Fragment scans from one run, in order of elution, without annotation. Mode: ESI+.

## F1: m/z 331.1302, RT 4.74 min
**S (> 30 %)** 175.0413 231.1325 275.0832
**M (10–30 %)** 83.1120 313.2686
**W (≤ 10 %)** 181.1041 227.0516 271.2465

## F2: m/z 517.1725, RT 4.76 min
**S (> 30 %)** 499.3332
**M (10–30 %)** 457.1885 459.1518 481.4145 498.4905 500.2943
**W (≤ 10 %)** 278.1790 387.3255 401.3544 407.2625 431.9932 433.0281 477.0128 486.5083

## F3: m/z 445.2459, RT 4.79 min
**S (> 30 %)** 363.0360 387.1377 427.3202 428.9338
**M (10–30 %)** 181.1382 256.1679 381.2795 385.3526 401.0029 409.4919
**W (≤ 10 %)** 223.0949 389.2956 391.4252 417.2683

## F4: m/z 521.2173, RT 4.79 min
**S (> 30 %)** 264.2686 280.2632 502.4986 503.5022
**M (10–30 %)** 265.2711 282.2790 299.1534 409.1762
**W (≤ 10 %)** 252.2696 256.2643 281.1430 305.3505 338.0372 465.8176

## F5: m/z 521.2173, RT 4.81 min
**S (> 30 %)** 502.5183 503.4841
**M (10–30 %)** 264.3107
**W (≤ 10 %)** 265.3313 280.2589 347.3736 439.2346 461.1571 463.0729 485.4015

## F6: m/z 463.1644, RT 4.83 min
**S (> 30 %)** 407.0346 445.3358 463.1631
**M (10–30 %)** 274.9698 350.9844 444.3372
**W (≤ 10 %)** 245.0775 253.1105 313.2520 399.2987 403.2313 405.0669 419.1880 427.3729

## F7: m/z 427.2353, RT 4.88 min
**S (> 30 %)** 104.9927 128.9539 262.9818 318.8992 344.8762 409.3108
**M (10–30 %)** 143.0604 232.9318 313.8389 319.3189 390.1461 407.7337

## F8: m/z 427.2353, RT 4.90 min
**S (> 30 %)** 269.2154 345.0421 391.3232 409.3009
**M (10–30 %)** 367.0686 369.1019 399.4188 410.2997
**W (≤ 10 %)** 129.0748 197.1311 313.2660 339.1892 365.0664 381.3923

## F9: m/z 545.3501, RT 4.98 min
**S (> 30 %)** 377.2663 391.4059 423.4221 462.9413 485.2603 487.2540 501.2495 526.9023 527.6475
**M (10–30 %)** 305.0983 473.3055 488.2276 509.2329 513.4545

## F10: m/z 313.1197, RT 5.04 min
**S (> 30 %)** 83.0878 175.1233 257.0341 281.2873 295.1764 296.2827
**M (10–30 %)** 211.1979 229.1643 239.2526 253.1647 271.2070 277.3215
**W (≤ 10 %)** 267.1734 285.3287

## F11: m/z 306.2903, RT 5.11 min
**S (> 30 %)** 221.0965 288.3166
**M (10–30 %)** 190.0779 191.1628 219.1805 247.0816 248.1774 262.3156 278.2510 279.1118 289.2760
**W (≤ 10 %)** 137.0489 271.1113 290.0035

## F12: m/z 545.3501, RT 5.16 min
**S (> 30 %)** 485.0493 487.2101 527.2601 545.3481
**M (10–30 %)** 375.2793 423.3878 460.1441 463.0757 489.1928 501.1951 513.4382 528.3743
**W (≤ 10 %)** 377.2349 518.9617

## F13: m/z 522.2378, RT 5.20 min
**S (> 30 %)** 347.3322 348.3112 449.2076 503.5051 504.4692
**M (10–30 %)** 280.3116 466.2353 467.5542 486.4380 505.2652
**W (≤ 10 %)** 264.3038 329.3954 485.4675 513.5361

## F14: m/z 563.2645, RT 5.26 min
**S (> 30 %)** 503.1191 507.2167 544.4746 545.4072
**M (10–30 %)** 465.1307 479.2148 481.0432 503.9656 505.2147 506.1075 518.7075 526.8666 531.3713 546.4155

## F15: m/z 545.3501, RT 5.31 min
**S (> 30 %)** 375.2205 485.0436 487.0388 526.6666 527.3354
**M (10–30 %)** 377.3514 461.0577 463.0437 469.4482 501.2159 509.3452 513.4141 518.9128 528.2485

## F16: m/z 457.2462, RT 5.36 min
**S (> 30 %)** 397.1053 399.2442 439.3186
**M (10–30 %)** 372.3090 375.0424 413.1396 438.5277
**W (≤ 10 %)** 235.2442 313.2643 341.1733 400.0482 411.3418 421.3349 440.2232

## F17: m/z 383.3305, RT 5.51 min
**S (> 30 %)** 365.3046
**M (10–30 %)** 323.0139
**W (≤ 10 %)** 157.1306 163.1380 213.1614 247.2548 253.1127 271.2532 281.2970 295.2117 327.2539 341.1578 355.3944 366.4083

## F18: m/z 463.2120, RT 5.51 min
**S (> 30 %)** 128.9535 164.9216 343.1335 407.0810 445.3282
**M (10–30 %)** 121.9815 167.1477 176.9973 183.0996 208.9857 244.7949 320.9189 394.8799 427.3167

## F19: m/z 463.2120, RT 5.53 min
**S (> 30 %)** 407.1275 445.2948
**M (10–30 %)** 403.2639 427.3345 446.3068
**W (≤ 10 %)** 329.3203 343.2461 379.1492 381.0762 399.2726 405.2477 409.4305 417.2205 455.1891

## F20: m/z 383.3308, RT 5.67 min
**S (> 30 %)** 365.2569
**M (10–30 %)** 157.0221 271.1687 323.1065 366.2847
**W (≤ 10 %)** 107.1053 163.1969 201.0870 219.1949 247.2163 285.2811 303.3353 325.0575 341.2060

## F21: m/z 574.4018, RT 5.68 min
**S (> 30 %)** 375.1714 431.2335
**M (10–30 %)** 487.2957
**W (≤ 10 %)** 121.1014 128.9531 133.0873 163.9630 164.9236 184.0747 252.9833 280.8479 319.1146 407.7539 434.8082

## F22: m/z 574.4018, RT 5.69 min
**S (> 30 %)** 487.2784 556.4740 557.4632
**M (10–30 %)** 431.2296 493.2406 514.4210
**W (≤ 10 %)** 489.1943 515.3658 517.2856 530.6243 538.4928 539.5164 542.4098 555.6222

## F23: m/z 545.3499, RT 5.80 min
**S (> 30 %)** 375.3286 485.2979 487.3085 500.9514 513.4238 527.4515
**M (10–30 %)** 359.2652 422.3791 433.4012 445.5080 460.8443 463.4376 526.5590 528.5029

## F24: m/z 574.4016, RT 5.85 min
**S (> 30 %)** 487.3151
**M (10–30 %)** 431.1653 556.5010 557.3607
**W (≤ 10 %)** 489.1302 514.2977 515.2632 516.3120 517.2709 538.2108 539.4392 555.5383

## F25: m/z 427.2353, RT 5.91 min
**S (> 30 %)** 269.1183 345.0443 409.3211
**M (10–30 %)** 287.1006 315.0587 343.0861 367.0257 369.0562 408.4833 410.3112
**W (≤ 10 %)** 129.0468 368.1395 381.2757 395.2146

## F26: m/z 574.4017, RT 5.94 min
**S (> 30 %)** 375.1718 431.2346
**M (10–30 %)** 487.2975
**W (≤ 10 %)** 139.1121

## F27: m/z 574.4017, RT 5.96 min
**S (> 30 %)** 452.3889 487.2411
**M (10–30 %)** 420.4068 431.2971 451.3520 556.4846 557.3799
**W (≤ 10 %)** 277.2350 419.4381 515.1408 516.2929 555.4778

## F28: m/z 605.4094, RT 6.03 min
**S (> 30 %)** 93.0240 109.1009 128.9526 248.9459 264.2694 270.1096 330.9102 385.8019 466.6537 523.1818 547.2271 547.3294 586.5916 587.3865

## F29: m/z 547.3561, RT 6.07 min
**S (> 30 %)** 487.3242 488.3198 528.4697 529.4828 530.4446
**M (10–30 %)** 463.1476 465.0132 486.5953 489.3063 511.5786 515.3130 538.6259
**W (≤ 10 %)** 371.1403 475.3390

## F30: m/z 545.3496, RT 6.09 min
**S (> 30 %)** 403.0528 526.3722 527.4645 528.5005
**M (10–30 %)** 184.0672 184.9287 327.3399 368.1709 404.2971 415.4265 463.1859 483.3385 485.5572 524.7821

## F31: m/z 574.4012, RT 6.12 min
**S (> 30 %)** 375.1719 431.2349
**M (10–30 %)** 487.2982

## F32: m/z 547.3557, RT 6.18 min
**S (> 30 %)** 487.3349 528.5399 529.4639
**M (10–30 %)** 488.3033 515.4163 530.4091
**W (≤ 10 %)** 184.1540 237.2455 309.3125 449.0230 463.0497 475.4786 511.4790 518.2692

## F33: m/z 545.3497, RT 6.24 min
**S (> 30 %)** 128.0446 168.9272 484.3371 485.2216 489.0745 489.8976 501.2637 509.3680 526.5900 527.3798
**M (10–30 %)** 418.4225 419.3365 462.9449 528.2107

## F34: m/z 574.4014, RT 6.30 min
**S (> 30 %)** 487.2772 490.2624 516.2980 556.4960 557.5230
**M (10–30 %)** 279.2953 431.2611 481.5299 492.4024 514.3688 517.4058 555.6039 565.3459
**W (≤ 10 %)** 488.7270

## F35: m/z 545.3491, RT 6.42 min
**S (> 30 %)** 184.0734
**M (10–30 %)** 185.0771

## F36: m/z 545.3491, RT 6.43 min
**S (> 30 %)** 184.1372 527.3317
**M (10–30 %)** 185.1048 487.3685
**W (≤ 10 %)** 437.2375 460.0726 463.1390 485.3259 509.4380 513.3904

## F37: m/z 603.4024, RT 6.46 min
**S (> 30 %)** 545.2619
**M (10–30 %)** 585.3961

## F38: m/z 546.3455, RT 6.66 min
**S (> 30 %)** 184.0558 528.3809 529.3763
**M (10–30 %)** 185.0590 186.0534 527.4340

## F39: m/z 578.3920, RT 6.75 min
**S (> 30 %)** 520.3594 560.4476
**M (10–30 %)** 559.3766
**W (≤ 10 %)** 523.1891 545.4536 546.4293 561.5008

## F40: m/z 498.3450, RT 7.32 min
**S (> 30 %)** 184.0856 185.0856 479.3855 480.3743
**M (10–30 %)** 186.0887
**W (≤ 10 %)** 478.3576

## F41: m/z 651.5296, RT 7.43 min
**S (> 30 %)** 184.0732 219.1744
**M (10–30 %)** 185.0771 619.4345
**W (≤ 10 %)** 163.1116 341.2076 409.1063 595.2614 601.4223

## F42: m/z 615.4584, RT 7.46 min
**S (> 30 %)** 615.4650
**W (≤ 10 %)** 335.1539 337.2160 339.2279 415.2177 416.2139 513.2560 533.1804 552.4294 556.3388 557.3414 597.4512 598.5137

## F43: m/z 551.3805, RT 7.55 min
**S (> 30 %)** 146.9818 346.3333 492.3074
**M (10–30 %)** 551.3815
**W (≤ 10 %)** 368.3152

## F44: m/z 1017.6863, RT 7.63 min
**S (> 30 %)** 184.0733
**M (10–30 %)** 104.1068 496.3397
**W (≤ 10 %)** 478.3294 522.3551

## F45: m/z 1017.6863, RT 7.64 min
**S (> 30 %)** 496.3032 522.3378 625.4744
**M (10–30 %)** 478.2901 504.3499
**W (≤ 10 %)** 510.3184 536.3703 679.3968

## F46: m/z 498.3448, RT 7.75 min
**S (> 30 %)** 480.3430
**M (10–30 %)** 184.0565 479.3195
**W (≤ 10 %)** 104.0499 185.0488 186.0484

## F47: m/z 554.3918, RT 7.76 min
**S (> 30 %)** 496.3553
**M (10–30 %)** 495.3770
**W (≤ 10 %)** 536.4503 537.4643

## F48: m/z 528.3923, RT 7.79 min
**S (> 30 %)** 104.1068 184.0732 528.3942
**W (≤ 10 %)** 510.3818

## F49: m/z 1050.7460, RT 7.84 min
**S (> 30 %)** 104.1068 184.0733 522.3554 529.3993
**W (≤ 10 %)** 504.3447 511.3885

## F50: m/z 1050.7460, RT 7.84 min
**S (> 30 %)** 522.3719 529.4274 625.4811 632.4949
**M (10–30 %)** 504.3921 511.4130
**W (≤ 10 %)** 536.4016 543.4474

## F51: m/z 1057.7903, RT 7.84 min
**S (> 30 %)** 104.1068 184.0733 529.3992
**M (10–30 %)** 511.3887

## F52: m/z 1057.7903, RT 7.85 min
**S (> 30 %)** 529.4326 632.5440
**M (10–30 %)** 511.4175
**W (≤ 10 %)** 528.6032 543.4380

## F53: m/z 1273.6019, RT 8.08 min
**S (> 30 %)** 581.2318 637.3166
**M (10–30 %)** 525.1921

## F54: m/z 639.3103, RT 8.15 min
**S (> 30 %)** 583.2494
**M (10–30 %)** 526.1838 527.1866 582.2466 639.3121
**W (≤ 10 %)** 393.0863 394.0896 395.0918

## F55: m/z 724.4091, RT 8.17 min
**S (> 30 %)** 637.3123
**M (10–30 %)** 706.4968
**W (≤ 10 %)** 639.4720 663.4903 675.6119 688.3211 692.4231

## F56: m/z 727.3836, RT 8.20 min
**S (> 30 %)** 369.1827 613.2690 669.3317
**M (10–30 %)** 557.2060
**W (≤ 10 %)** 313.1208 525.1613 727.3834

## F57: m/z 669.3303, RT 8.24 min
**S (> 30 %)** 313.1211 369.1836 557.2080 613.2711 669.3341
**M (10–30 %)** 181.0267 283.1103 370.1869 558.2110 614.2747
**W (≤ 10 %)** 245.0945 501.1457

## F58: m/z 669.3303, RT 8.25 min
**S (> 30 %)** 613.4674
**M (10–30 %)** 369.3068 557.3223

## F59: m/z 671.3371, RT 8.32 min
**S (> 30 %)** 369.1824 370.1861 371.1888 559.2123 614.2722 615.2753 671.3341
**M (10–30 %)** 181.0262 313.1202 314.1232 558.2100
**W (≤ 10 %)** 245.0935 284.1127 315.1258

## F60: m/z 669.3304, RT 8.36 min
**S (> 30 %)** 313.1200 369.1824 557.2062 613.2692 669.3319
**M (10–30 %)** 181.0261 283.1093
**W (≤ 10 %)** 245.0936

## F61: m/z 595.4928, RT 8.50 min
**S (> 30 %)** 577.4885
**M (10–30 %)** 559.5528
**W (≤ 10 %)** 316.1876 393.3868 405.3909 435.3777 481.3958

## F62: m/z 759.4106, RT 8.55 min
**S (> 30 %)** 401.2087
**M (10–30 %)** 245.0937 701.3574
**W (≤ 10 %)** 184.0736 241.0623

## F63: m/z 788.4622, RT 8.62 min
**S (> 30 %)** 401.2087
**M (10–30 %)** 241.0625 245.0938
**W (≤ 10 %)** 184.0734 189.0313 701.3573

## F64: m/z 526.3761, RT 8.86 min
**S (> 30 %)** 184.0342 508.3620
**M (10–30 %)** 185.0502 186.0619

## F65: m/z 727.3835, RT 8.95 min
**S (> 30 %)** 668.8048 669.4067
**M (10–30 %)** 573.4994 642.5473 643.2289 645.4562 695.6381
**W (≤ 10 %)** 628.6097 667.4846 682.5736 699.4580

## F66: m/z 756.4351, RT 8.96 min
**S (> 30 %)** 369.1824 557.2065 613.2693 669.3318
**M (10–30 %)** 313.1199
**W (≤ 10 %)** 181.0259 283.1094

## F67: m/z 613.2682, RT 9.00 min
**S (> 30 %)** 313.1201 557.2063 613.2693
**M (10–30 %)** 283.1096 369.1825
**W (≤ 10 %)** 181.0261 189.0312 227.0467 245.0936 501.1435

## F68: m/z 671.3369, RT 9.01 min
**S (> 30 %)** 369.1823 370.1861 371.1888 559.2124 614.2721 615.2752 671.3356
**M (10–30 %)** 181.0262 313.1205 314.1234 558.2095
**W (≤ 10 %)** 283.1088 284.1126 315.1261

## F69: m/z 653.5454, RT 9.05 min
**S (> 30 %)** 373.1891 529.3856
**M (10–30 %)** 128.9537
**W (≤ 10 %)** 141.1346 364.0997 369.2408 370.8015 391.2019 395.4843 455.1535 465.8493 524.1092 543.7004 566.4306

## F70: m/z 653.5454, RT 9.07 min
**S (> 30 %)** 373.0835 529.3556 569.1855 595.4250 635.5212
**M (10–30 %)** 511.3510 530.4034 571.0563 596.4354 621.4877 636.4872
**W (≤ 10 %)** 572.4042 594.5658 617.3506

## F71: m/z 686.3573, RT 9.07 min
**S (> 30 %)** 128.9534 343.2219 661.4393 662.4396
**M (10–30 %)** 184.0739 344.2270 381.1989 683.4176
**W (≤ 10 %)** 161.1091 221.2186 333.9505 465.8206 503.3653 512.7599

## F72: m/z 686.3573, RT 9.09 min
**S (> 30 %)** 627.4785 669.5169
**M (10–30 %)** 546.3318 601.3415 605.2294 626.4035 628.5029 668.4815
**W (≤ 10 %)** 283.2914 317.3370 318.1352 344.3402 431.1195 604.2981

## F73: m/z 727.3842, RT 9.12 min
**S (> 30 %)** 546.3741 623.6014 624.3298 645.4769 669.4632
**M (10–30 %)** 419.2036 642.6776 667.4074 668.5414
**W (≤ 10 %)** 610.0463 629.5435 644.6720 673.5186 675.8834

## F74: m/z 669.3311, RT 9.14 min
**S (> 30 %)** 369.1823 557.2064 613.2692 669.3311
**M (10–30 %)** 181.0261 195.0420 283.1097 313.1201
**W (≤ 10 %)** 245.0938

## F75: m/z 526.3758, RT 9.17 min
**S (> 30 %)** 508.3547
**M (10–30 %)** 184.0565 507.4095
**W (≤ 10 %)** 185.0432 186.0282

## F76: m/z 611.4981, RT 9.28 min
**S (> 30 %)** 355.1095 356.0948 506.5806 524.4424 553.4819 555.0867 592.7336 593.4565 594.5448
**M (10–30 %)** 473.3968 487.4169 526.3868 576.7104 579.3732

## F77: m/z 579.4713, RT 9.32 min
**S (> 30 %)** 561.4684
**M (10–30 %)** 377.3503 543.4478 560.4310
**W (≤ 10 %)** 185.1332 407.3659 542.6231 571.0500

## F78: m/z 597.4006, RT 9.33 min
**S (> 30 %)** 219.1467
**M (10–30 %)** 579.4219 580.3104
**W (≤ 10 %)** 565.3906

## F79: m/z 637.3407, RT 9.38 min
**S (> 30 %)** 353.1877 581.2833 637.3425
**M (10–30 %)** 165.0312 297.1251 525.2219
**W (≤ 10 %)** 241.0628 525.1710 581.1995

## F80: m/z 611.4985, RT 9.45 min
**S (> 30 %)** 151.0755 465.2355 526.2884
**M (10–30 %)** 152.0788
**W (≤ 10 %)** 141.0183 167.9798 418.3772 483.3788

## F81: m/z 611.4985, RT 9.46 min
**S (> 30 %)** 418.3961 526.3129 558.3978
**M (10–30 %)** 417.3988 594.2629
**W (≤ 10 %)** 527.3515

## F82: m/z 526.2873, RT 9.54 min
**S (> 30 %)** 465.2354 526.2882
**M (10–30 %)** 167.9799
**W (≤ 10 %)** 104.1068 184.0734 482.3784 483.2467

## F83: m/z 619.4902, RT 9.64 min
**S (> 30 %)** 339.2700
**W (≤ 10 %)** 337.2493 340.2273 341.3239

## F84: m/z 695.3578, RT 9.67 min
**S (> 30 %)** 613.2635 635.2963 637.4132
**M (10–30 %)** 460.3518 597.4745 599.5109 610.3037 678.4518
**W (≤ 10 %)** 327.1721 397.0977 575.4862 577.6248 621.5840 677.5718

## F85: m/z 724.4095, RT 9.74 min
**S (> 30 %)** 128.9533 184.0732
**M (10–30 %)** 164.9203 639.4290 663.4545 664.4542
**W (≤ 10 %)** 298.2026 301.7832 378.4396 637.2974 651.8505 665.4567 669.6077 706.5515

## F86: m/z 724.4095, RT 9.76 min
**S (> 30 %)** 637.4015 639.3616 642.2603 643.3885 664.5305 666.4543 707.3206
**M (10–30 %)** 184.0513 310.9274 663.7098 665.3875 685.4932 692.3740 706.6083

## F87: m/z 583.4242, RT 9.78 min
**S (> 30 %)** 499.1353 501.0716 523.3943 525.4099 527.2495 565.4561
**M (10–30 %)** 423.2815 481.1569 491.4639 526.3420 529.1255 539.2441 548.4911 566.4266

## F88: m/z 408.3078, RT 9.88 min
**S (> 30 %)** 250.1782 266.1724 267.1764 334.2707
**M (10–30 %)** 128.9541 137.0186 178.1202 221.1746 248.1624 249.1656 268.1789 268.8930 408.3051
**W (≤ 10 %)** 206.1514

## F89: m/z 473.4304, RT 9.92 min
**S (> 30 %)** 173.1286 244.0443
**M (10–30 %)** 163.1207 191.1113 198.2287 209.1309 226.1097 228.1773 286.2618 417.2090
**W (≤ 10 %)** 131.0674 149.0663 181.1305 314.3561

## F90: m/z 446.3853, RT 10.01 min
**S (> 30 %)** 428.3771 429.2666 430.1086
**M (10–30 %)** 297.2487 327.9445 360.9157 364.9852 386.3564 387.3141 388.1711 389.0387 403.1909
**W (≤ 10 %)** 341.3549 437.8300

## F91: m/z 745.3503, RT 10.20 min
**S (> 30 %)** 184.0691 660.2651 663.3857 685.3766 686.4689 687.3182
**M (10–30 %)** 625.4112 661.1486 701.2927 727.5499 728.5639
**W (≤ 10 %)** 569.4152 682.5787 736.9182

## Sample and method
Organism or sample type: Homo sapiens
Acquired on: LTQ Velos ETD
Clinical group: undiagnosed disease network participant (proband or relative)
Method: LC-MS/MS lipidomics positive mode
Material: blood plasma
Project: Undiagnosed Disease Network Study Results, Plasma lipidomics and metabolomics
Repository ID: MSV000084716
